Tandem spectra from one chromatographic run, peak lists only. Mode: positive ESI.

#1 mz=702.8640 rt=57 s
msms = {
    90.977: 517,
    158.964: 642,
    226.951: 1000,
    362.926: 112
}

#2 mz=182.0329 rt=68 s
msms = {
    99.980: 374,
    117.991: 1000,
    136.001: 252,
    141.006: 163,
    159.017: 45
}

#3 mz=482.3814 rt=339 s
msms = {
    379.317: 351,
    395.313: 1000,
    482.382: 309
}

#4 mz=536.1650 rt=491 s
msms = {
    91.058: 86,
    149.045: 310,
    167.055: 205,
    221.085: 45,
    239.094: 76,
    281.051: 343,
    283.031: 101,
    299.061: 1000,
    299.095: 49,
    309.755: 50,
    344.975: 103,
    359.029: 69,
    415.034: 57
}

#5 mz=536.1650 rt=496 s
msms = {
    91.058: 71,
    149.045: 350,
    167.055: 226,
    221.084: 82,
    225.043: 79,
    239.094: 81,
    266.998: 61,
    281.050: 362,
    283.031: 90,
    299.061: 1000,
    309.739: 40,
    344.975: 137,
    359.027: 55,
    415.036: 106
}

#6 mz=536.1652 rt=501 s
msms = {
    91.058: 65,
    149.045: 321,
    167.055: 184,
    223.064: 51,
    225.043: 87,
    239.095: 54,
    281.050: 375,
    283.030: 85,
    299.061: 1000,
    344.975: 122,
    359.026: 47,
    415.038: 78
}

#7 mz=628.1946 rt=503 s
msms = {
    91.058: 277,
    149.045: 97,
    223.063: 523,
    225.042: 353,
    227.022: 85,
    268.978: 180,
    281.051: 131,
    285.009: 662,
    299.062: 361,
    355.069: 1000,
    359.029: 178,
    371.101: 220,
    373.079: 68,
    429.083: 71
}

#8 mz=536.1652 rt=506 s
msms = {
    91.058: 46,
    149.045: 308,
    167.055: 214,
    221.084: 56,
    225.043: 43,
    239.095: 84,
    281.051: 352,
    283.029: 99,
    299.061: 1000,
    344.976: 148,
    359.028: 59,
    415.034: 86
}

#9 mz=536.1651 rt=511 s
msms = {
    91.058: 73,
    149.045: 302,
    167.055: 223,
    221.084: 66,
    223.064: 58,
    225.042: 73,
    239.094: 55,
    281.051: 385,
    283.030: 99,
    299.061: 1000,
    344.975: 155,
    359.029: 65,
    415.036: 102
}

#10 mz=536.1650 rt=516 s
msms = {
    91.058: 78,
    149.045: 332,
    167.055: 239,
    221.083: 66,
    223.064: 43,
    225.043: 74,
    239.095: 68,
    281.051: 367,
    283.030: 109,
    299.061: 1000,
    344.976: 138,
    359.027: 68,
    415.035: 103
}

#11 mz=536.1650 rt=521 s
msms = {
    91.058: 69,
    149.045: 333,
    167.055: 237,
    221.084: 60,
    225.043: 52,
    239.094: 49,
    281.051: 358,
    283.029: 100,
    299.061: 1000,
    344.976: 166,
    359.028: 65,
    415.037: 82
}

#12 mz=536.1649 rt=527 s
msms = {
    91.058: 70,
    149.045: 363,
    167.055: 239,
    221.084: 67,
    223.063: 52,
    225.042: 48,
    239.095: 75,
    281.051: 366,
    283.030: 98,
    299.061: 1000,
    344.976: 139,
    359.028: 66,
    415.037: 82
}

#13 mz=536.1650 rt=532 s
msms = {
    91.058: 78,
    149.045: 339,
    167.055: 229,
    221.084: 62,
    223.064: 68,
    225.042: 56,
    239.095: 65,
    281.051: 359,
    283.030: 95,
    299.061: 1000,
    344.976: 122,
    359.028: 61,
    415.036: 85
}

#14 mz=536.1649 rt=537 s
msms = {
    91.058: 71,
    149.045: 319,
    167.055: 227,
    221.084: 70,
    223.064: 52,
    225.043: 59,
    239.095: 64,
    281.050: 352,
    283.030: 102,
    299.061: 1000,
    344.976: 138,
    359.028: 62,
    415.036: 74
}

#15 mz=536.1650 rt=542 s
msms = {
    91.058: 62,
    149.045: 373,
    167.055: 210,
    221.084: 51,
    223.063: 52,
    225.043: 64,
    239.095: 59,
    281.051: 329,
    283.030: 99,
    299.061: 1000,
    344.976: 130,
    359.029: 52,
    415.036: 88
}

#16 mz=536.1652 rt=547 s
msms = {
    91.058: 75,
    149.045: 371,
    167.055: 226,
    221.084: 61,
    223.063: 47,
    225.043: 78,
    239.094: 64,
    281.051: 349,
    283.030: 98,
    299.061: 1000,
    344.976: 136,
    359.028: 54,
    415.036: 101
}

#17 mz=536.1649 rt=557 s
msms = {
    91.058: 71,
    149.045: 343,
    167.055: 209,
    221.084: 68,
    223.063: 60,
    225.042: 62,
    239.094: 76,
    281.051: 355,
    283.030: 106,
    299.061: 1000,
    344.976: 123,
    359.029: 72,
    415.037: 85
}

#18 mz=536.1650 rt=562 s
msms = {
    91.058: 66,
    149.045: 358,
    167.055: 227,
    195.971: 66,
    221.084: 77,
    223.064: 52,
    225.043: 62,
    239.095: 70,
    281.051: 422,
    283.031: 109,
    299.061: 1000,
    344.976: 155,
    359.030: 57,
    415.037: 95
}

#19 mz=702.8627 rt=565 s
msms = {
    90.977: 607,
    158.964: 766,
    220.989: 42,
    226.951: 1000,
    226.972: 53,
    362.927: 122
}

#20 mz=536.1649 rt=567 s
msms = {
    91.058: 64,
    149.045: 303,
    167.055: 212,
    195.970: 99,
    221.084: 53,
    225.043: 59,
    239.094: 88,
    263.957: 118,
    281.051: 389,
    283.030: 102,
    299.061: 1000,
    344.975: 143,
    359.029: 88,
    415.037: 104
}

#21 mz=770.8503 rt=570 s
msms = {
    90.977: 560,
    158.964: 626,
    226.951: 1000,
    320.399: 48,
    362.925: 110,
    437.271: 45,
    475.194: 50,
    716.447: 52
}

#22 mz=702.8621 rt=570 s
msms = {
    90.977: 558,
    158.964: 716,
    226.951: 1000,
    362.927: 130
}

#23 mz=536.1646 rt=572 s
msms = {
    87.978: 46,
    149.045: 322,
    167.055: 229,
    195.970: 299,
    221.085: 88,
    223.065: 47,
    263.958: 333,
    281.051: 339,
    283.031: 84,
    299.061: 1000,
    331.946: 78,
    344.977: 82,
    359.029: 82,
    415.036: 71
}

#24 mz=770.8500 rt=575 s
msms = {
    90.977: 526,
    158.964: 786,
    226.951: 1000,
    362.926: 134,
    430.910: 41
}

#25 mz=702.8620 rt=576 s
msms = {
    90.977: 555,
    158.964: 705,
    226.951: 1000,
    362.926: 138
}

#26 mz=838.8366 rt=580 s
msms = {
    90.977: 461,
    158.964: 643,
    226.951: 1000,
    309.795: 43,
    362.926: 129,
    430.914: 96
}

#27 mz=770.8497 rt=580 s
msms = {
    90.977: 552,
    158.964: 686,
    226.951: 1000,
    362.925: 117,
    430.915: 56
}

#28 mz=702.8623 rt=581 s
msms = {
    90.977: 552,
    158.964: 691,
    226.951: 1000,
    362.926: 150
}

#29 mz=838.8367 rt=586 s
msms = {
    90.977: 492,
    158.964: 605,
    226.951: 1000,
    362.926: 161,
    430.914: 109
}

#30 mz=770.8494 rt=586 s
msms = {
    90.977: 544,
    158.964: 683,
    226.951: 1000,
    362.925: 145,
    430.913: 56
}

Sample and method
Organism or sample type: Stachytarpheta cayennensis
Acquired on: Q Exactive
Material: plant
Extract: methanol-water (4:1)
Method: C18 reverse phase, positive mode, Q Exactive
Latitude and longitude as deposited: 21.65 N, 158.07 W
Study: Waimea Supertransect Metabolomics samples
